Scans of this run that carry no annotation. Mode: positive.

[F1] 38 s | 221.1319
strong (>30%): 135.044
medium (5-30%): 65.940 85.043 101.949 105.033 106.033 107.945 116.964 134.937 134.959 135.072 135.890 136.048 154.946 167.962 180.944 190.062
weak (<5%): 137.071 137.167 178.936 202.066

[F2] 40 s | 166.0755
strong (>30%): 107.034 134.046 135.031 149.046
medium (5-30%): 51.013 94.050 97.060 100.941 108.042 109.025 109.056 110.038 115.967 116.008 121.052 124.042 127.039 129.943 133.883 133.932 134.024 137.944 144.876 149.938 150.048 151.057 153.944
weak (<5%): 66.900 107.087 152.033

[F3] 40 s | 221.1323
strong (>30%): 135.044
medium (5-30%): 72.032 89.940 100.939 105.036 110.977 125.976 133.012 137.006 190.078 192.076 203.072 207.027
weak (<5%): 135.091

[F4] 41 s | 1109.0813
strong (>30%): 188.054
medium (5-30%): 187.873 189.051 659.683 688.699 770.135 790.019 800.599 800.790 808.717 814.603 836.764 922.822 944.005 959.554
weak (<5%): 135.056

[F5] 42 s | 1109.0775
strong (>30%): 188.054 943.986
medium (5-30%): 165.065 187.050 189.059 468.025 581.747 811.216 828.884 883.616 884.563 888.741 889.145 894.280 908.009 933.853 943.897 946.008 960.597 994.943 1011.972
weak (<5%): 944.032

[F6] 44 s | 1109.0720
strong (>30%): 188.054
medium (5-30%): 158.955 255.102 460.204 568.721 657.967 696.168 739.202 769.976 788.247 791.984 806.597 833.739 859.573 873.481 907.949 935.996 939.500 944.044 1017.323
weak (<5%): 160.974 659.305

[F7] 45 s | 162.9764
strong (>30%): 134.047 149.047
medium (5-30%): 97.970 107.033 110.033 134.118 134.917 135.030 146.018 151.051 152.036
weak (<5%): 122.042

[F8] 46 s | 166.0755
strong (>30%): 134.046 149.046
medium (5-30%): 68.888 88.943 94.037 101.919 105.850 107.036 108.040 109.026 110.034 111.027 116.912 121.049 122.018 122.051 124.053 133.150 134.026 134.931 135.037 135.045 136.031 138.932 150.043 151.050 152.950

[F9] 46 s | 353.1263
strong (>30%): 104.011 133.923 179.975 188.053
medium (5-30%): 134.977 151.945 154.018 160.079 189.061 216.050 258.886 309.153 313.204
weak (<5%): 235.169

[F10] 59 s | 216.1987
strong (>30%): 115.054 116.109 116.947 133.962 136.078 148.058 155.072 158.943 172.047 182.094 183.089

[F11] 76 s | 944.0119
strong (>30%): 104.137 133.021 505.898 565.701 565.815 612.885 677.687 718.696 745.638 757.544 758.876 776.622 811.062 844.219
medium (5-30%): 396.380 607.693

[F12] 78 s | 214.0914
strong (>30%): 101.009 180.922 182.091 183.081 195.088
medium (5-30%): 183.100 196.093

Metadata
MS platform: maXis
Extract: methanol
Run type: standard
Dose: 10 µM
Data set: NIH Pharmacologically Active Library
